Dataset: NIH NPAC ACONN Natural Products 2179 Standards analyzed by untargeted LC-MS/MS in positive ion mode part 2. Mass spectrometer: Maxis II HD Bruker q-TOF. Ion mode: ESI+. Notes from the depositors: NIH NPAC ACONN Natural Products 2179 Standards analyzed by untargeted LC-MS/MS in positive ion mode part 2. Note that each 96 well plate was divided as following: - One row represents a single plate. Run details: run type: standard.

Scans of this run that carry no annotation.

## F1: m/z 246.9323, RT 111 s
79.023|2.6
90.904|23.0
97.007|6.5
99.003|5.2
108.912|13.7
125.000|25.8
125.972|10.2
127.004|6.0
127.988|5.7
135.933|3.0
140.997|8.4
141.026|4.1
143.014|61.5
143.985|19.3
153.895|25.6
159.008|100.0
166.997|2.6
168.917|36.3
168.991|20.5
171.903|39.8
185.007|2.9
185.041|2.7
186.928|62.2
187.002|57.3
189.918|11.6
190.932|3.0
202.091|4.0
204.938|5.8

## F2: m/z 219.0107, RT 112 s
79.020|4.1
99.003|10.9
106.071|2.1
109.104|3.1
120.026|2.0
125.976|5.1
130.061|3.7
140.981|3.3
140.999|16.2
142.982|2.4
143.930|9.0
143.986|41.8
145.975|3.0
148.112|11.6
149.115|2.9
157.009|2.0
157.976|2.3
158.952|3.5
159.008|100.0
160.985|2.4
161.019|3.1
163.982|2.7
192.969|2.9

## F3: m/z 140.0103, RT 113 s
78.975|6.6
78.997|25.5
79.022|4.5
80.991|7.8
87.992|4.9
94.972|4.2
97.009|100.0
99.002|33.7
106.954|5.3
115.018|4.9
117.015|11.9
118.992|5.8
122.968|4.3
123.988|12.3
124.965|9.6
125.972|19.0
140.012|9.0

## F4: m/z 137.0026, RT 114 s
70.950|2.6
76.998|7.3
77.983|8.9
78.011|5.1
84.960|2.9
86.004|25.6
86.914|3.8
86.975|15.5
86.993|46.9
87.930|9.6
87.996|4.7
89.964|3.0
91.008|2.5
92.916|4.4
95.009|100.0
95.104|2.2
95.998|36.7
98.983|2.8
103.057|2.6
104.014|36.5
108.008|3.9
113.020|4.6
116.005|17.7
120.957|3.0
134.979|2.0

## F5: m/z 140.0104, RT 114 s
77.986|20.4
78.997|48.0
80.995|42.3
88.991|30.2
90.987|36.5
96.971|16.7
97.006|100.0
99.006|63.5
101.993|16.9
104.960|14.1
108.966|20.5
108.991|11.6
110.000|22.0
117.014|60.7
122.967|10.5
124.966|67.3
125.007|36.8

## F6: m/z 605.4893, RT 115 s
123.992|4.6
137.926|18.7
150.953|9.0
152.947|47.1
153.953|4.9
155.934|26.0
168.963|7.7
170.957|100.0
171.959|12.7
172.962|5.3
173.945|8.3
186.980|6.3
188.968|11.1
247.925|4.7
299.923|8.3
321.935|8.8
489.482|6.3
536.483|11.0
544.502|11.1
544.998|7.0
545.488|74.0
545.991|24.6
546.491|16.8
547.000|5.4
565.984|5.6
566.484|11.6
575.491|29.0
576.506|7.4

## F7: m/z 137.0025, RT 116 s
74.011|3.7
77.002|7.8
77.949|2.2
77.986|7.8
79.004|3.6
86.004|24.1
86.993|100.0
87.065|3.1
87.908|2.5
87.927|5.0
87.994|4.3
89.962|2.1
95.009|73.9
95.999|92.0
97.005|9.0
99.012|3.4
100.001|4.6
100.982|2.1
102.955|2.4
104.016|11.5
104.960|5.3
106.999|3.2
108.012|2.8
113.018|3.2
115.991|2.3
116.008|7.3
120.959|2.1
125.011|6.7

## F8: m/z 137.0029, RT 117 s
74.012|2.9
74.976|4.3
77.990|22.8
78.995|6.3
79.021|4.4
85.997|9.7
86.993|57.8
87.929|6.1
87.999|13.1
90.916|2.3
95.010|100.0
95.999|72.9
96.106|2.3
97.004|3.8
98.003|5.2
98.997|3.8
102.951|2.6
104.014|43.6
105.011|7.2
107.002|2.7
107.987|2.8
108.014|3.1
116.008|7.6
116.101|3.0
117.002|3.6
118.994|7.8
122.970|2.7
125.013|7.6

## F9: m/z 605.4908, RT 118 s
123.992|5.2
137.925|14.6
152.947|38.3
155.934|11.2
168.963|11.2
170.959|100.0
171.961|5.6
172.955|4.8
173.943|3.6
188.970|18.3
247.930|4.3
254.974|5.2
256.966|3.8
298.130|3.7
317.954|3.6
321.931|4.7
433.933|3.8
489.478|10.1
536.486|6.8
536.988|3.5
544.477|5.9
545.491|95.2
545.990|19.7
546.493|4.6
565.963|9.8
566.481|4.3
566.983|6.7
575.497|13.9

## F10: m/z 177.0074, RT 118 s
77.001|3.7
77.987|2.9
86.004|33.7
86.993|11.2
87.991|2.3
91.055|3.0
95.009|100.0
96.005|45.5
97.003|14.7
104.015|47.6
104.949|2.8
105.013|15.4
106.013|2.4
107.995|3.5
108.996|8.4
110.985|2.4
116.007|24.5
117.005|21.9
118.000|8.7
118.995|4.6
125.012|15.6
126.008|12.7
146.007|4.6
147.007|13.9

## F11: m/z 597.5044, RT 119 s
95.010|5.1
111.978|5.3
136.972|5.0
154.986|9.3
170.956|6.0
247.940|9.3
256.975|4.9
268.923|4.5
400.393|5.2
427.122|4.2
441.984|4.6
442.489|11.7
451.489|10.1
451.953|5.9
453.946|6.8
472.490|5.1
498.498|4.9
507.499|10.0
508.006|4.3
519.498|49.3
519.995|9.4
520.488|6.5
528.497|100.0
529.001|18.2
529.495|12.1
537.502|14.0
545.975|10.7
565.961|16.1

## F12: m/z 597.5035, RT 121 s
85.029|4.3
136.973|9.0
154.988|7.8
159.095|5.1
170.960|18.3
172.997|5.1
219.003|4.6
245.934|5.6
247.936|5.5
254.976|4.0
277.082|4.2
335.074|4.5
433.485|6.8
433.923|6.6
451.996|6.3
453.944|6.9
454.925|4.1
498.493|14.4
507.511|10.5
519.494|22.5
519.955|4.8
519.989|11.5
528.420|7.1
528.496|100.0
529.001|22.2
537.498|12.7
545.961|10.4
565.958|4.2

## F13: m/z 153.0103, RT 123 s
78.997|32.7
79.021|9.8
81.071|5.1
90.951|4.0
90.978|10.5
90.997|4.0
96.080|5.1
97.007|100.0
100.997|7.4
104.996|27.3
105.966|10.1
106.978|4.8
108.989|12.1
109.013|14.7
109.068|4.0
110.020|12.9
118.017|10.5
118.983|8.8
120.909|4.0
122.971|5.2
123.010|27.0
127.003|4.7
132.016|4.5
133.932|4.0
137.918|4.4
140.978|50.4
141.017|25.5
141.988|12.9

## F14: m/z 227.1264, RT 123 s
81.071|17.0
90.950|20.6
91.056|27.3
96.009|14.2
105.046|24.9
107.054|21.2
107.086|30.3
111.043|16.7
124.021|19.7
125.062|18.5
131.086|66.3
132.092|15.7
135.116|13.5
136.924|15.5
139.008|27.7
145.101|13.1
146.110|16.6
149.099|64.6
150.089|13.0
153.939|13.6
153.996|20.1
157.023|34.3
160.997|19.2
167.112|17.0
178.009|16.0
192.031|13.7
209.117|15.1
227.125|100.0

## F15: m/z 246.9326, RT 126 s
90.904|18.6
92.025|16.0
103.054|19.8
108.914|9.2
115.052|9.2
118.040|12.1
120.056|10.6
125.004|28.2
135.045|27.3
140.995|29.1
143.012|39.6
143.984|65.3
146.038|26.3
147.042|11.4
148.057|9.1
153.895|29.9
159.008|100.0
161.061|37.8
163.039|36.1
168.919|31.0
168.992|36.3
171.906|42.0
175.035|11.3
186.928|68.6
187.004|59.9
189.052|15.5
189.917|17.4
219.065|30.0

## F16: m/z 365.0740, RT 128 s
79.021|9.5
133.023|7.1
149.095|7.5
151.041|100.0
166.991|11.2
170.974|6.6
171.000|8.8
173.061|7.9
180.044|6.7
181.021|19.8
191.076|14.3
193.052|9.4
211.090|9.9
222.169|10.2
237.037|25.7
245.022|7.1
246.007|17.9
247.092|9.9
261.032|27.7
262.028|14.5
267.138|7.6
291.999|7.9
292.087|7.6
301.088|13.5
315.043|16.2
339.039|16.5
340.048|8.9
361.210|14.3

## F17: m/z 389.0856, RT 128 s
85.025|1.0
107.051|0.7
109.063|0.6
123.043|1.0
131.056|0.6
151.042|1.2
154.984|0.8
170.956|1.0
177.055|1.5
183.040|0.6
185.044|10.5
186.048|0.9
187.048|1.6
203.053|0.7
226.027|0.8
227.034|26.9
228.035|0.9
245.044|1.5
345.095|0.7
389.087|100.0

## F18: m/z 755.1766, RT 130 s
151.041|2.4
185.047|5.4
203.048|2.5
227.034|14.2
365.076|3.0
389.034|4.0
389.085|100.0
390.093|13.1
391.063|2.1
391.095|2.8
407.080|4.4
755.168|2.1

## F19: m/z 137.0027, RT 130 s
76.999|12.3
77.988|30.1
79.020|3.4
85.892|6.9
86.004|19.1
86.029|5.2
86.927|4.2
86.994|91.7
87.927|12.3
87.998|7.4
88.992|3.7
89.061|4.8
94.922|4.1
95.009|85.0
95.052|3.5
96.000|100.0
96.997|9.1
99.004|3.9
100.934|3.4
104.014|85.4
105.016|4.3
105.940|3.1
107.000|3.6
107.094|2.2
108.009|4.3
116.007|17.8
118.997|4.5
125.012|3.5

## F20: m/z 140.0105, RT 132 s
78.961|10.8
78.993|32.8
80.999|9.4
88.991|13.8
90.991|14.6
97.007|100.0
99.004|47.6
106.994|8.7
109.000|26.0
109.941|5.2
110.010|28.0
115.021|12.6
117.015|13.6
118.994|15.4
119.015|8.1
122.970|10.6
123.974|8.5
124.949|29.0
124.967|20.1
125.955|18.5
126.011|15.7
131.989|13.5

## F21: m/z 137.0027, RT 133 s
71.007|2.3
75.063|2.1
77.989|23.4
79.984|3.5
85.864|3.0
86.002|22.6
86.993|48.4
87.122|3.2
87.928|3.0
87.993|6.1
95.009|100.0
95.999|92.5
96.998|11.6
97.962|3.3
99.006|7.8
102.000|3.1
102.959|3.3
104.014|28.0
109.977|2.7
116.006|20.9
120.004|2.2
120.965|2.1
123.020|3.4
125.013|4.4

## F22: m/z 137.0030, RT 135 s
73.932|4.0
76.998|2.8
77.988|26.3
81.996|3.0
86.003|43.1
86.946|3.1
86.992|62.4
87.072|3.0
87.927|5.5
87.996|11.2
88.970|3.5
92.974|3.3
95.009|100.0
95.999|69.1
97.003|3.6
97.928|2.3
99.010|3.1
100.000|3.6
102.950|5.8
103.848|4.0
103.988|2.3
104.015|62.2
108.010|7.4
109.987|3.0
113.018|3.0
116.008|9.0
118.004|2.8
125.010|7.5

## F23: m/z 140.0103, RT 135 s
78.997|51.1
79.019|10.5
83.018|10.2
96.979|5.8
97.008|100.0
99.003|68.5
101.946|16.4
102.133|6.8
104.950|9.2
106.008|11.4
106.953|8.3
110.999|16.5
114.982|6.7
117.006|11.2
118.015|12.9
124.965|30.5
125.972|7.5
127.948|8.9

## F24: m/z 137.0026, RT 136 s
73.980|3.6
76.996|2.3
77.986|29.2
79.017|3.6
86.002|37.8
86.072|3.6
86.993|100.0
87.025|2.5
87.048|3.2
87.998|10.6
90.937|2.4
95.009|78.5
95.998|57.2
97.003|3.8
98.987|2.9
102.953|11.0
104.014|56.6
105.017|3.9
107.002|2.6
108.011|4.3
116.006|17.2
118.923|2.6
118.996|3.1
119.917|2.4
125.010|5.9

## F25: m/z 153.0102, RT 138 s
74.987|3.8
77.017|3.3
78.995|13.6
79.024|5.8
88.992|3.8
90.978|12.1
97.007|100.0
99.991|3.9
101.012|10.3
104.955|4.0
104.996|10.6
105.996|3.8
106.923|4.0
106.973|5.6
108.991|12.6
109.012|12.0
110.019|16.8
118.006|4.4
123.010|17.5
124.983|3.8
127.010|5.2
132.014|9.4
137.021|7.6
138.999|7.2
140.981|13.1
141.018|12.3
142.997|5.9
150.964|3.7

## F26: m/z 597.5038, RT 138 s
85.024|4.3
136.975|6.3
154.989|8.1
172.999|10.2
201.030|3.7
214.989|4.4
232.124|4.3
247.936|3.9
249.003|4.3
287.056|30.0
288.059|51.8
289.062|18.0
395.486|4.1
411.936|4.2
442.482|5.4
451.491|5.5
454.947|4.6
498.498|6.4
507.505|10.6
519.497|25.0
520.001|5.2
528.429|5.9
528.493|100.0
528.731|7.2
529.011|6.4
529.497|8.2
545.958|5.6
565.959|9.0

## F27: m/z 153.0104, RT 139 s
74.929|13.5
78.995|31.7
79.020|11.4
88.994|5.7
90.948|10.0
90.980|17.5
92.009|6.8
97.007|100.0
100.996|7.4
104.994|14.7
105.971|7.4
108.986|7.3
109.002|8.1
109.958|5.2
110.019|17.0
111.024|5.5
115.013|12.7
118.018|23.2
118.926|6.4
119.024|12.4
126.998|11.0
139.001|28.6
140.982|39.2
141.016|26.7
141.984|9.9
142.996|10.0
143.969|10.9
150.963|20.6

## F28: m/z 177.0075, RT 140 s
76.997|5.9
77.996|3.1
78.993|3.4
79.023|4.4
86.004|23.5
86.997|16.9
87.990|7.7
88.991|4.2
91.054|7.5
94.987|3.1
95.010|100.0
96.006|33.4
97.004|10.4
102.951|2.3
104.014|33.9
105.014|13.4
106.011|5.7
107.995|3.8
108.012|3.1
108.994|7.8
116.005|20.6
117.005|18.4
118.000|5.2
119.047|2.4
125.011|11.4
126.008|6.8
146.010|2.6
147.007|9.9

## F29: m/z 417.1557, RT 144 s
107.050|22.0
129.071|22.4
131.051|19.6
135.046|33.2
141.071|22.0
153.066|27.0
157.067|30.2
165.057|100.0
175.078|22.7
179.089|23.0
189.056|37.2
191.085|49.0
199.077|32.2
203.071|51.8
205.101|22.6
227.076|28.9
237.055|32.4
237.091|23.8
255.067|50.8
255.107|22.5
279.103|30.6
283.095|22.2
287.091|38.5
315.086|30.3
315.124|44.2
335.092|26.2
353.102|32.2
367.116|19.8

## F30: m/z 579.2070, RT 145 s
142.122|15.8
151.040|13.4
165.056|100.0
166.059|16.7
167.073|32.6
181.051|23.9
181.106|13.0
185.060|16.9
189.058|21.9
203.070|37.3
209.064|19.8
217.052|17.3
219.073|16.0
227.074|22.7
235.098|30.9
237.092|16.0
255.035|16.1
255.066|49.6
265.086|29.3
269.118|15.6
279.103|18.4
283.062|24.7
283.101|34.0
307.099|16.2
315.088|36.0
315.121|39.8
335.093|15.3
367.119|39.3

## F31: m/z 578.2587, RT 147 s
151.041|3.6
167.072|5.6
177.056|3.4
188.069|3.2
201.055|10.1
202.057|4.3
207.068|4.7
213.058|4.4
216.065|20.9
221.144|4.3
245.146|4.0
258.149|8.6
262.074|6.3
276.088|15.4
286.144|4.5
303.064|3.6
315.147|5.0
325.106|3.4
335.092|7.7
336.097|4.7
346.101|3.9
346.167|100.0
347.172|24.6
355.121|7.8
356.127|4.9
367.120|9.1
416.208|4.8
578.264|96.6

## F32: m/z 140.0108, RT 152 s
78.996|19.9
80.977|17.9
80.991|32.0
86.994|10.5
88.975|11.3
91.979|10.0
92.993|7.5
95.933|11.2
97.008|81.0
98.855|14.7
99.002|100.0
106.991|21.8
109.979|12.1
110.013|16.7
117.017|7.7
118.991|9.8
119.018|11.1
124.964|22.6
125.976|12.5
126.998|13.1
128.937|8.9

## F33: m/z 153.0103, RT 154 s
78.997|34.7
79.020|26.4
88.993|6.3
94.973|9.4
96.979|14.2
97.008|100.0
100.944|9.4
104.959|4.2
104.996|26.4
105.072|14.0
106.994|12.2
108.992|28.3
119.021|16.9
122.967|16.8
123.014|19.2
132.013|8.6
138.965|5.7
140.970|10.7
141.016|38.5
141.989|8.0
150.962|23.8

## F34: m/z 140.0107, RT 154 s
76.962|14.7
78.998|17.9
80.991|15.1
88.995|17.4
93.982|21.3
96.020|12.6
97.008|100.0
99.007|75.8
101.993|46.5
109.971|24.6
120.971|13.8
122.986|14.7
124.966|29.9
125.001|16.4
125.957|18.5
125.976|15.2
129.969|15.3

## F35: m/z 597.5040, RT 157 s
136.972|5.1
154.983|11.4
170.959|6.7
172.994|7.7
175.991|4.8
247.938|5.7
250.910|8.9
319.935|4.8
341.929|5.8
353.121|5.0
375.112|7.4
421.057|5.2
431.945|4.5
433.948|6.7
451.488|9.1
498.493|7.6
507.503|19.4
508.006|5.1
519.493|17.8
519.731|6.5
519.994|9.4
525.632|4.4
528.495|100.0
529.000|31.0
537.510|13.9
545.953|7.7
565.970|14.5
566.946|5.1

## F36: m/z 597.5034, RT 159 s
136.975|21.2
154.980|14.0
172.993|11.0
173.993|7.7
205.003|5.6
221.019|13.6
233.014|6.2
247.927|7.7
271.125|6.2
320.932|10.5
321.938|5.6
342.933|6.5
363.138|7.2
433.486|8.4
442.488|7.0
453.933|13.5
498.484|9.5
519.494|52.1
519.994|9.7
528.501|100.0
528.741|5.6
528.772|8.3
528.999|32.9
529.195|8.6
529.504|7.1
537.500|22.8
545.969|16.6
565.952|18.1

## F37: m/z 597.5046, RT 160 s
136.975|6.3
148.185|3.4
154.986|11.3
161.012|3.3
170.956|5.5
172.996|3.3
201.060|4.2
247.935|6.7
321.936|4.7
356.415|4.0
395.480|3.9
451.494|13.6
453.953|3.6
489.488|6.5
498.498|16.6
507.504|10.8
509.013|4.0
519.497|16.8
520.008|4.3
528.501|100.0
529.001|14.0
529.499|12.0
537.500|17.7
538.005|3.8
540.006|3.4
545.482|5.0
565.973|5.9
566.943|4.2

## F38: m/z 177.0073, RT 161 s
74.976|2.2
76.999|5.2
77.987|4.1
86.003|29.0
86.994|14.9
87.996|4.9
91.055|3.3
95.009|100.0
96.006|20.0
97.003|12.1
98.989|2.1
102.953|2.5
104.014|46.7
105.011|8.9
107.005|2.2
108.996|5.2
116.005|16.5
117.004|13.2
118.001|11.0
119.048|2.0
125.010|10.1
126.009|5.6
127.005|2.7
146.008|5.7
147.007|9.5

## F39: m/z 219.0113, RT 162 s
97.005|7.2
99.005|3.8
102.927|2.9
110.990|4.4
120.989|4.5
126.968|3.8
128.052|3.4
134.961|4.1
140.998|20.8
143.931|11.0
143.983|34.7
144.972|6.9
158.955|7.9
159.007|100.0
159.037|3.2
161.995|4.1
179.941|2.6
188.999|3.0
195.994|2.0
196.961|4.5
202.971|3.4
204.000|4.9
219.009|20.5

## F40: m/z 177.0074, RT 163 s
85.980|2.7
86.003|25.0
87.001|18.4
87.998|5.6
91.056|4.2
95.009|100.0
96.006|34.3
97.006|16.0
99.010|2.1
99.988|2.2
104.014|42.5
105.013|11.3
107.994|3.9
108.997|4.5
116.006|29.3
117.005|13.8
118.000|8.7
125.011|13.2
126.012|8.8
136.961|2.3
138.970|2.5
146.006|4.7
147.007|13.6
174.986|4.3

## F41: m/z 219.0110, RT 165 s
72.937|4.4
92.978|5.8
94.023|7.8
97.007|8.4
99.005|6.5
100.988|3.3
114.948|3.3
116.003|4.5
121.987|3.3
122.913|3.8
122.987|8.4
124.954|3.7
125.973|14.4
140.998|5.7
143.930|21.2
143.983|31.3
145.983|9.7
153.980|3.4
154.948|4.5
158.953|11.8
159.007|100.0
161.949|3.3
177.020|6.9
188.990|3.9
189.092|3.7
197.018|3.5
211.036|6.7
219.009|13.7

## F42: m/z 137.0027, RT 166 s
72.951|2.8
74.977|2.4
76.902|2.3
76.998|4.3
77.988|20.1
78.011|3.7
86.003|25.8
86.993|49.1
87.929|3.7
87.994|7.4
89.919|2.1
95.010|100.0
95.998|58.7
97.004|14.4
98.005|2.1
98.945|2.1
100.005|2.4
104.014|40.8
105.004|4.2
116.007|22.0
118.951|2.4
120.042|2.1
125.012|9.2

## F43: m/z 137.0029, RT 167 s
72.937|2.9
73.065|2.0
74.011|2.2
76.987|2.2
77.969|2.0
77.989|18.0
86.005|16.4
86.993|63.8
87.995|2.7
95.009|100.0
95.999|70.0
97.002|4.8
104.014|53.9
107.001|3.0
108.012|2.7
116.007|14.6
118.002|4.0
120.008|2.1
122.031|3.4
125.011|3.1

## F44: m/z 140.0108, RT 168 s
78.978|15.6
78.999|59.1
80.980|11.1
80.992|14.6
88.993|22.4
89.993|13.5
92.989|14.9
97.008|77.1
98.013|13.1
99.004|100.0
100.006|16.6
106.955|8.1
107.947|9.1
110.010|6.7
113.017|11.9
115.019|12.7
124.115|9.1
124.963|34.6
124.987|9.0
127.955|9.3
135.970|19.4

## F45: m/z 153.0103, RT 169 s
70.967|11.1
74.931|29.2
78.997|24.2
83.995|9.1
90.949|11.6
90.979|19.4
94.975|5.0
97.007|100.0
100.005|12.6
100.939|6.4
101.014|6.8
105.004|14.6
105.044|6.7
108.988|3.8
109.014|8.7
110.019|14.5
114.003|7.5
118.014|11.5
120.024|6.1
120.987|18.8
122.958|10.8
123.009|33.7
125.965|7.2
127.001|9.5
132.013|17.0
140.981|21.7
141.014|19.2
150.966|11.5

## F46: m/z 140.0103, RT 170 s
78.998|35.5
79.018|5.2
80.992|49.0
88.983|12.5
97.007|100.0
99.004|69.0
99.116|15.0
109.980|8.6
114.996|13.7
117.014|11.2
122.988|11.6
123.092|10.2
124.963|10.9
126.978|8.8
126.998|20.4
127.949|7.0
131.997|16.4

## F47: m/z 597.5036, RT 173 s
136.974|13.6
152.950|6.7
154.986|12.7
156.007|5.4
157.880|5.6
170.959|5.8
172.996|5.5
174.994|7.5
247.931|5.3
451.499|17.1
468.024|5.1
498.458|5.0
499.000|5.7
519.495|61.3
519.674|6.6
519.992|11.4
528.497|100.0
529.001|20.3
529.230|6.2
529.494|17.9
529.734|5.2
530.000|5.2
536.493|7.5
537.503|12.7
537.995|4.9
545.483|8.8
545.956|8.8
565.971|10.3

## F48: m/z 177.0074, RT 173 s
76.998|6.9
77.987|5.1
86.003|24.1
86.998|17.5
87.996|6.5
88.994|2.4
91.053|2.9
95.009|100.0
96.006|28.3
97.005|7.8
97.996|2.4
104.015|46.3
105.013|8.4
108.996|6.2
109.988|3.2
116.006|18.4
117.004|15.1
118.002|5.2
125.011|6.4
126.011|4.2
146.008|5.1
147.006|8.1

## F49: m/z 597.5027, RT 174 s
95.005|4.5
136.975|12.3
152.977|2.8
154.987|27.5
170.957|3.3
172.994|5.4
176.989|3.7
257.093|3.1
315.273|2.8
319.930|2.9
321.930|4.7
327.979|3.1
330.974|3.7
338.111|3.4
395.484|3.2
451.496|4.4
498.500|11.5
507.494|4.3
508.006|4.7
519.497|17.2
528.498|100.0
528.997|25.5
529.497|9.3
537.496|12.0
538.497|2.9
545.948|3.7
546.000|7.5
565.965|9.4

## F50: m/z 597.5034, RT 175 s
95.010|4.2
136.974|8.3
154.943|7.9
154.984|7.5
155.973|4.5
163.009|4.6
170.957|7.5
172.995|12.4
175.991|3.9
185.956|4.7
259.144|5.2
268.029|5.3
275.094|4.9
320.928|5.0
387.973|5.7
395.480|4.0
442.491|6.4
472.492|7.4
480.493|6.2
498.491|10.1
507.502|6.2
519.494|25.0
519.720|4.0
523.055|5.6
528.496|100.0
529.005|8.8
537.497|5.1
545.956|16.9

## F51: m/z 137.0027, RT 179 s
76.997|9.2
77.989|17.2
86.005|16.7
86.993|62.8
87.929|5.0
87.998|7.1
94.020|2.9
94.989|5.5
95.010|100.0
95.099|2.0
95.871|3.1
95.998|56.5
99.006|7.6
104.015|31.6
108.013|4.5
113.025|2.1
116.006|2.9
116.995|3.9
